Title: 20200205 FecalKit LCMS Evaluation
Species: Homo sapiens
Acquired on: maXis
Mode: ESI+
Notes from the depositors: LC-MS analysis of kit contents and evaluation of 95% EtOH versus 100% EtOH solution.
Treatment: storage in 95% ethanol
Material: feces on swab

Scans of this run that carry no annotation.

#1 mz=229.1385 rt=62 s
strong (>30%): 86.0669 116.0448 229.1398
medium (5-30%): 184.1144
weak (<5%): 87.0689 111.0185 113.0330 117.0493 117.8524 129.0314 133.0918 134.0317 141.9337 148.0079 149.0364 150.0717 155.1021 156.8790 163.9217 164.0354 166.1014 169.0645 171.0542 173.0737 182.1099 184.0888 185.0367 185.1145 186.1125 188.9880 193.0267 211.0486 212.0214 223.9821

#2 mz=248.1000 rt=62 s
strong (>30%): 248.1000
medium (5-30%): 176.9705 202.0543 215.0633 216.0704 230.0865
weak (<5%): 83.0209 84.0475 118.0641 120.8497 124.0597 130.0634 132.0577 142.9988 148.0526 150.0420 152.9213 156.1203 162.0397 162.0641 175.0172 175.0612 175.0976 177.0034 179.0563 185.0518 186.0637 189.0783 194.9540 201.0426 214.9030 217.0837 221.0871 229.0520 229.1776 230.1214

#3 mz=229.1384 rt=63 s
strong (>30%): 86.0667 116.0444 229.1397
medium (5-30%): 184.1158
weak (<5%): 87.0714 111.0257 112.0719 112.9635 117.0516 117.9102 126.9799 128.9262 133.0437 143.9549 145.9059 166.1014 175.0098 176.9734 182.1080 185.0616 187.0210 195.0917 198.1025 200.9871 201.9977 204.9596 210.0977

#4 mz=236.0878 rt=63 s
strong (>30%): 218.0774 236.0877
medium (5-30%): 120.0534 123.0213 137.0860 150.0430 166.0661 190.0782 191.0632 191.1026 219.0752
weak (<5%): 85.0331 95.0190 102.0384 107.0221 120.9743 121.0591 123.0593 127.0588 131.0240 135.0209 142.9574 147.0701 167.0638 171.0743 175.0674 176.0246 177.0341 181.0515 183.1153 190.0439 192.0500 192.0834 204.1390 209.0665 214.0489

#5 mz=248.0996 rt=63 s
strong (>30%): 248.0967
medium (5-30%): 155.0513 158.9584 202.0565 203.0615 203.0995 214.0549 215.0610 217.0766 230.0905
weak (<5%): 84.9286 90.0258 97.0165 100.0479 113.0468 113.9525 123.0658 129.0792 130.0742 149.0854 168.0537 179.0617 180.0752 181.0540 182.0339 188.1149 193.1137 195.0597 201.0873 205.9179 215.9913 218.0893 218.7508 219.0045 225.0723 227.1116

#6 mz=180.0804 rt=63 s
strong (>30%): 124.0254 180.0809
medium (5-30%): 118.0574 119.9992
weak (<5%): 80.0190 82.0349 84.0511 97.0716 105.0316 106.0216 111.0659 123.9639 124.0033 125.0274 126.9804 126.9990 134.9186 137.0523 139.9408 142.0379 142.0711 145.0322 151.0331 162.0726 163.0368 165.0154 168.0315

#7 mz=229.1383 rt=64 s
strong (>30%): 86.0664 116.0447 229.1395
weak (<5%): 87.0691 92.0211 93.0395 111.9318 112.0478 117.0501 121.0408 128.9228 130.0433 132.0529 135.0538 141.0345 142.0897 148.0911 159.9455 166.1009 166.9922 174.0482 178.9645 182.1088 183.0961 184.0218 184.1122 186.9309 187.0511 187.1133 206.9849 208.0419 210.1029 212.0780 215.0826 216.0343 219.1193

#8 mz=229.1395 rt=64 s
strong (>30%): 86.0660 116.0447 229.1390
medium (5-30%): 117.0476
weak (<5%): 84.0503 87.0634 87.0760 129.0748 137.0380 165.0314 165.0671 168.1176 182.1086 183.9841 186.9422 195.0424 201.9879 204.9934 205.0971 207.9798 209.0717 211.0366 213.0551 219.1111

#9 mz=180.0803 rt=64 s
strong (>30%): 124.0252 180.0803
weak (<5%): 84.0498 93.0422 95.9454 115.9406 119.0673 128.0099 132.0771 135.0299 137.9577 139.0146 140.9378 142.0380 156.0485 157.9498 160.9614 162.0768 163.0383 166.1127 167.0005 168.9796 173.9756

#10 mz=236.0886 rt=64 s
strong (>30%): 218.0757 236.0862
medium (5-30%): 150.0427 192.0839
weak (<5%): 116.0148 120.0585 123.0187 123.9844 132.0577 136.9096 137.0821 145.9956 148.0515 149.0335 149.0664 151.0468 162.0464 167.0976 176.0830 181.0546 182.0531 184.9794 188.9032 190.0768 191.0086 199.1620 200.0539 203.0394 203.0696 205.0242 206.1136 213.1160 214.0999 219.0455 219.0802 228.1146

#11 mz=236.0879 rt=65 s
strong (>30%): 218.0759 236.0875
medium (5-30%): 115.0146 123.0224 150.0440 162.0451 190.0776 200.0633
weak (<5%): 84.0542 101.0313 116.0179 116.0404 120.0575 128.0321 131.0233 134.0270 137.0850 158.0218 158.0521 165.0823 175.0754 192.0480 192.0853 193.0334 193.1170 202.0303 203.1195 204.0239 206.0746 212.0960 212.9269 213.9884 219.0795 223.0700 227.1544 234.1100

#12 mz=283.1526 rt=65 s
strong (>30%): 283.1522
medium (5-30%): 101.0307 123.0157 127.0558 129.0782 181.0220 183.0948 239.1110 242.0506 281.1703
weak (<5%): 140.0468 142.9441 153.0475 154.0386 157.0699 157.0802 159.0238 160.0731 164.0475 165.0220 169.0050 176.0869 180.0318 181.9958 189.0444 195.1264 204.9515 218.0618 225.1001 228.1536 238.9115 242.9480 247.0430 247.1581 265.1356 281.1071

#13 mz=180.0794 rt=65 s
strong (>30%): 180.0810
medium (5-30%): 124.0264 129.0766
weak (<5%): 84.9273 117.0317 118.0643 126.9218 133.9535 134.9161 136.0551 139.0029 147.0379 147.0939 150.9974 155.9362 158.0257 159.0338 162.0070 162.1072 169.0316

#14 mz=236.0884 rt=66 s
strong (>30%): 218.0747 236.0876
medium (5-30%): 150.0434 200.0598 207.0394
weak (<5%): 78.0916 87.0142 107.0316 110.0531 115.0108 121.0147 123.0226 129.0746 137.0866 139.9815 142.9791 145.0557 149.0343 151.0458 159.0510 164.0866 166.0608 174.0544 176.0238 181.0622 182.1069 191.0530 191.1094 192.0826 197.1180 198.9967 207.1001 210.1060 212.1208 218.9835 220.0821

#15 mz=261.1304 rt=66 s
strong (>30%): 84.0513 86.0659 132.0767 162.0561 261.1303
medium (5-30%): 81.0060 84.0143 84.9288 85.0000 88.0076 113.0308 117.0320 126.0292 129.0815 130.0281 142.0311 143.9843 144.0580 144.0775 144.1173 148.0316 164.9925 165.0289 180.9146 182.0598 191.0840 199.0905 214.0724 217.1187 218.1161 229.1237 230.9584 243.0967 244.0623 244.1112 245.0759

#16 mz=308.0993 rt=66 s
strong (>30%): 308.1014
medium (5-30%): 86.0661 121.0622 122.0341 126.0654 129.0480 129.0788 129.9893 151.0639 158.9609 189.0378 190.0386 193.0707 198.9398 212.9957 213.1502 218.0611 224.0047 224.1054 245.1062 246.0600 250.0934 253.0121 253.0733 255.0493 260.0929 260.1360 264.9271 265.0056 267.1232 267.1599 277.0016 281.0912 289.0589 289.1001 306.1404

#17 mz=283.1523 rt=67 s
strong (>30%): 283.1530
medium (5-30%): 183.0935
weak (<5%): 83.0212 84.0505 98.0728 99.9587 101.0331 112.0490 117.0334 121.0531 130.9778 135.0211 135.0687 153.0772 155.0654 156.0797 157.0409 162.0692 165.9076 181.1048 182.0703 192.0902 204.0852 206.0231 213.0595 221.0784 230.0447 240.1129 244.0279 248.0857 255.0587 261.0491 265.0580 266.1327 267.1171 271.0797

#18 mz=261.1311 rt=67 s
strong (>30%): 84.0140 86.0661 132.0783 261.1328
medium (5-30%): 84.0498 88.0084 111.0191 133.0648 134.0496 136.0517 139.0231 154.0491 157.1103 162.0514 165.0786 168.1221 176.0770 187.0231 187.0771 197.0770 200.8876 201.0398 201.0609 202.0302 202.0850 203.0867 205.2530 209.0172 215.1096 219.0963 226.0978 230.1148 238.9330 241.1100 244.1059 245.0409

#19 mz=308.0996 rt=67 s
strong (>30%): 308.0989
medium (5-30%): 86.0297 86.0665 107.0476 108.0202 116.0430 133.0773 135.0565 157.1142 159.0556 173.1110 188.0358 189.0547 192.0856 192.1231 193.1248 195.0368 196.0983 212.0719 219.0375 229.0933 233.0600 251.1394 253.0642 255.1441 255.9923 260.0752 262.1088 265.1045 268.0067 270.0589 280.1245 289.0732 292.1403 300.0356 306.1212

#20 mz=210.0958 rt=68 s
strong (>30%): 210.0978
medium (5-30%): 79.0226 96.0139 107.0604 110.0312 111.0479 120.0532 122.0505 126.9297 126.9830 128.9369 140.0789 140.9358 145.0405 156.0514 160.9773 164.0493 164.0854 168.0768 169.0215 169.0636 176.0377 177.0336 177.0686 180.0952 182.1090 184.0706 186.0664 186.9509 191.0446 191.0959 192.0430 192.0870 193.1255 193.9781 203.9590

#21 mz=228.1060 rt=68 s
strong (>30%): 86.0668 116.0446 210.0956
medium (5-30%): 117.0452 168.0842 192.0832 211.0980
weak (<5%): 84.0512 87.0678 100.0529 101.0367 118.0393 123.0230 128.0464 135.9907 137.0732 138.0608 138.1021 142.9361 145.9044 148.0545 149.0367 152.0519 153.0561 154.0998 164.0845 164.9609 165.0387 167.0625 169.0613 182.1009 205.0880 206.9709 215.0787 221.7492 226.1544

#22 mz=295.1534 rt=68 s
strong (>30%): 86.0667 120.0539 295.1552
medium (5-30%): 83.0131 87.0713 96.0201 112.9684 122.0386 130.0432 136.0533 141.0710 148.9872 149.0437 150.0570 164.0868 167.0363 177.0697 182.0620 182.1176 186.0790 190.1010 193.0427 212.0645 214.0594 232.0911 234.0601 248.0801 250.0775 251.0248 264.0802 272.0450 275.0854 278.1023 278.7885 284.9481 293.1085

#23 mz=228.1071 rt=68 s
strong (>30%): 86.0670 116.0445 210.0953
medium (5-30%): 128.0459 140.0849 211.0993 228.1086
weak (<5%): 83.0198 84.0473 100.0485 114.9426 117.0467 138.0659 138.1031 139.0225 142.0618 148.0586 150.0716 152.0497 154.0646 163.9208 164.0840 166.0631 167.0682 168.0814 182.1013 183.1048 186.9375 190.0381 192.0349 192.0842 195.9526 204.1483 209.0631 213.0701 217.9301

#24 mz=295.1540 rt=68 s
strong (>30%): 86.0666 295.1534
medium (5-30%): 84.9287 101.0318 102.0271 111.0149 114.0285 119.0219 120.0583 134.0441 139.0482 147.0197 152.0465 170.1196 175.0654 179.1133 181.1385 182.0587 182.1119 205.0820 208.0726 223.0925 231.1000 234.0650 246.0275 248.0867 249.0930 250.0385 251.0058 265.1055 275.0677 277.0544 277.1082 279.1101 282.0780 293.1372

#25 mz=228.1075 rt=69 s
strong (>30%): 86.0661 116.0442 210.0958
medium (5-30%): 140.0849 164.0857 211.1008 228.1063
weak (<5%): 81.0378 82.0362 84.0491 100.0477 101.0523 117.0471 127.0341 128.0166 128.0462 128.9265 132.0808 141.9355 147.0895 152.0516 156.0809 163.9188 163.9427 165.0716 166.0209 166.0680 168.0785 169.0850 175.0863 182.0969 186.9433 188.9958 192.0835 197.0179 226.0993

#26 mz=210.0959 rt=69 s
strong (>30%): 210.0960
medium (5-30%): 84.0497 92.0277 96.0521 100.0457 107.0226 110.0425 111.0491 111.0671 112.0678 122.9200 124.0851 130.9748 133.0769 136.0906 139.0849 140.0842 143.9893 149.0242 149.0802 164.0891 166.0678 168.0818 169.0355 170.9794 174.0665 178.0184 182.1022 191.0286 192.0472 192.0862 193.0280 193.9724 197.1135
weak (<5%): 137.1029 186.9471

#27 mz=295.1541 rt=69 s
strong (>30%): 86.0661 295.1535
medium (5-30%): 84.0134 87.0720 101.0342 109.0509 114.0388 120.0557 120.9447 136.0342 136.0547 147.0894 148.0585 158.0608 163.0601 165.0345 166.0655 170.9316 177.0814 179.0665 182.0589 182.1099 186.0695 227.0912 230.0899 234.1072 248.0710 256.1443 265.1042 274.0342 275.1177 277.1109 278.1024 280.7574 280.8637 293.1410

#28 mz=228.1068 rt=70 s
strong (>30%): 86.0662 116.0450 210.0963
medium (5-30%): 82.0352 101.0305 117.0470 166.0662 168.0828 182.1011 192.0816 193.0867 211.0972 228.1060
weak (<5%): 100.0484 111.0170 123.0466 124.0865 128.0443 130.0697 136.0860 138.0676 138.1057 149.0751 152.0491 154.1000 155.0561 159.9269 164.0871 165.0328 167.0635 169.0771 182.9964 183.1009 192.0115 198.9683 206.9146

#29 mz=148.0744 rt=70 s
strong (>30%): 140.0591 148.0744
medium (5-30%): 84.0171 98.0046 102.0270 105.9780 108.9616 113.0318 120.0162 123.9902 126.0411 130.0222 130.9416 131.9809
weak (<5%): 127.0402 133.9876

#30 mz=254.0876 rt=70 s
strong (>30%): 121.9978 154.0289 254.0851
medium (5-30%): 84.9855 101.0304 108.9980 109.0493 114.0993 120.0587 127.0113 129.0805 130.9803 145.0780 148.0898 151.0171 164.0560 165.0476 175.0935 187.1333 196.0826 198.0827 204.2026 209.0123 212.9946 214.0804 219.1005 221.0922 224.9861 227.0853 230.0653 231.0388 232.9891 235.9879 237.0678 242.0307 244.9684
